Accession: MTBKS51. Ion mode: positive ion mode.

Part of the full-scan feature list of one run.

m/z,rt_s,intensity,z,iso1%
575.524,1065,1.1e2,-,-
597.511,1065,1.1e2,-,-
540.550,1065,1.0e2,1,47
476.410,1065,8.2e1,-,-
488.409,1065,7.8e1,-,-
393.321,1065,6.3e1,-,-
637.646,1065,6.1e1,-,-
700.233,1065,5.8e1,-,-
215.128,1065,5.6e1,-,-
704.698,1065,5.3e1,-,-
444.341,1065,5.2e1,-,-
398.363,1065,4.5e1,-,-
355.290,1065,4.3e1,-,-
570.601,1065,3.8e1,-,-
642.565,1065,1.2e2,-,-
419.330,1065,1.1e2,-,-
541.447,1065,1.0e2,-,-
476.414,1065,8.8e1,-,-
581.575,1065,8.6e1,-,-
322.298,1065,8.6e1,-,-
611.521,1065,8.4e1,-,-
394.343,1065,7.7e1,-,-
704.561,1065,7.4e1,-,-
486.391,1065,7.1e1,-,-
417.323,1065,6.9e1,-,-
1235.390,1065,5.6e1,-,-
434.367,1065,5.5e1,-,-
327.255,1065,4.6e1,-,-
756.618,1065,3.9e1,-,-
491.427,1066,1.2e2,-,-
499.403,1066,1.2e2,-,-
335.279,1066,1.0e2,-,-
626.550,1066,9.7e1,-,-
530.460,1066,9.7e1,-,-
515.433,1066,9.5e1,-,-
462.395,1066,8.7e1,-,-
721.519,1066,8.5e1,-,-
439.394,1066,8.4e1,-,-
516.434,1066,8.4e1,-,-
511.495,1066,7.9e1,-,-
446.340,1066,6.5e1,-,-
672.530,1066,6.4e1,-,-
474.399,1066,5.9e1,-,-
1234.369,1066,5.2e1,1,117
1220.364,1066,4.9e1,1,106
413.277,1066,4.7e1,-,-
358.265,1066,3.9e1,-,-
475.396,1066,1.1e2,-,-
421.352,1066,1.1e2,-,-
459.357,1066,1.1e2,-,-
449.382,1066,9.7e1,-,-
676.671,1066,8.6e1,-,-
555.466,1066,8.5e1,-,-
425.371,1066,8.5e1,-,-
610.194,1066,8.2e1,-,-
726.645,1066,7.4e1,-,-
1237.375,1066,5.9e1,-,-
367.317,1066,5.2e1,-,-
102.130,1066,5.0e1,-,-
527.434,1067,1.2e2,-,-
495.460,1067,1.2e2,-,-
435.367,1067,7.6e1,-,-
482.838,1067,4.5e1,-,-
530.447,1067,1.0e2,-,-
633.612,1067,8.0e1,-,-
714.583,1067,7.1e1,-,-
699.623,1068,7.7e1,-,-
275.888,1069,9.9e1,-,-
375.790,1069,6.6e1,-,-
445.796,1070,8.3e1,-,-
195.998,1070,5.8e1,-,-
270.890,1070,1.0e2,-,-
137.969,1070,7.2e1,-,-
224.992,1070,5.8e1,-,-
199.986,1072,1.1e2,-,-
156.972,1072,8.6e1,-,-
130.011,1072,9.9e1,-,-
289.856,1072,9.1e1,-,-
398.765,1072,5.4e1,-,-
171.995,1073,1.2e2,-,-
163.995,1073,6.4e1,-,-
253.842,1073,4.5e1,-,-
125.962,1073,7.6e1,-,-
105.965,1073,5.9e1,-,-
152.959,1073,5.6e1,-,-
301.894,1073,5.0e1,-,-
138.995,1073,4.9e1,-,-
121.961,1074,1.1e2,-,-
307.878,1074,5.0e1,-,-
140.960,1074,4.9e1,-,-
109.023,1074,3.9e1,-,-
421.794,1074,3.8e1,-,-
416.788,1074,3.6e1,-,-
127.970,1074,3.6e1,-,-
309.877,1074,3.2e1,-,-
314.890,1074,3.1e1,-,-
126.966,1074,5.5e1,-,-
194.980,1074,3.6e1,-,-
155.990,1075,6.6e1,-,-
494.809,1075,5.5e1,-,-
180.994,1075,4.9e1,-,-
110.522,1075,7.9e1,-,-
293.867,1075,5.3e1,-,-
512.820,1075,3.4e1,-,-
147.971,1076,1.1e2,-,-
190.982,1076,8.9e1,-,-
453.782,1076,6.7e1,-,-
153.004,1076,6.0e1,-,-
276.898,1076,5.6e1,-,-
112.963,1076,5.5e1,-,-
301.896,1076,4.9e1,-,-
140.997,1076,3.8e1,-,-
284.889,1076,2.9e1,-,-
275.893,1076,8.8e1,-,-
271.887,1076,7.1e1,-,-
199.990,1076,4.9e1,-,-
597.647,1077,3.5e1,-,-
304.892,1077,1.1e2,-,-
247.944,1077,6.5e1,-,-
102.016,1077,4.9e1,-,-
117.936,1077,3.7e1,-,-
453.789,1078,5.2e1,-,-
153.000,1078,4.9e1,-,-
200.998,1078,4.5e1,-,-
131.973,1078,3.9e1,-,-
160.970,1078,3.0e1,-,-
361.789,1078,3.0e1,-,-
275.889,1078,9.8e1,-,-
138.995,1078,5.2e1,-,-
199.986,1078,4.3e1,-,-
406.789,1078,4.2e1,-,-
298.887,1078,3.7e1,-,-
244.872,1079,4.8e1,-,-
404.804,1079,4.0e1,-,-
259.893,1079,9.7e1,-,-
256.877,1079,8.7e1,-,-
277.866,1079,6.5e1,-,-
260.883,1079,4.9e1,-,-
102.015,1079,4.8e1,-,-
127.966,1079,3.3e1,-,-
206.922,1079,3.0e1,-,-
156.976,1080,7.8e1,-,-
263.870,1080,6.5e1,-,-
230.888,1080,3.3e1,-,-
509.723,1081,4.7e1,-,-
126.971,1082,4.4e1,-,-
145.931,1082,3.8e1,-,-
289.883,1082,3.5e1,-,-
480.721,1082,6.7e1,-,-
318.795,1082,6.6e1,-,-
180.995,1082,3.7e1,-,-
254.861,1083,6.3e1,-,-
247.871,1084,3.5e1,-,-
247.949,1085,5.1e1,-,-
297.882,1085,4.8e1,-,-
256.892,1087,3.6e1,-,-
363.788,1088,9.2e1,-,-
112.959,1088,4.5e1,-,-
184.982,1090,3.7e1,-,-
112.963,1090,2.9e1,-,-
259.889,1092,3.8e1,-,-
276.900,1094,3.7e1,-,-
363.796,1094,3.5e1,-,-
130.010,1098,3.0e1,-,-
263.867,1106,3.8e1,-,-
146.941,1107,3.3e1,-,-
246.863,1107,5.8e1,-,-
117.938,1108,4.6e1,-,-
114.969,1109,3.6e1,-,-
145.931,1111,4.8e1,-,-
139.965,1113,4.1e1,-,-
146.938,1113,3.4e1,-,-
258.889,1113,3.9e1,-,-
182.970,1113,3.4e1,-,-
159.965,1117,3.0e1,-,-
117.936,1117,4.7e1,-,-
186.962,1117,4.3e1,-,-
135.948,1118,5.3e1,-,-
146.939,1120,4.6e1,-,-
143.961,1123,5.7e1,-,-
139.969,1123,4.1e1,-,-
145.932,1123,4.7e1,-,-
139.964,1127,3.6e1,-,-
107.952,1129,3.1e1,-,-
158.005,1130,2.9e1,-,-
106.994,1132,2.9e1,-,-
163.942,1135,3.1e1,-,-
145.931,1136,4.8e1,-,-
186.961,1141,3.3e1,-,-
145.930,1142,4.1e1,-,-
106.993,1143,2.9e1,-,-
128.950,1144,4.1e1,-,-
145.935,1149,5.7e1,-,-
117.935,1153,5.8e1,-,-
145.935,1154,5.2e1,-,-
163.943,1155,3.1e1,-,-
145.932,1162,5.3e1,-,-
145.937,1164,5.5e1,-,-
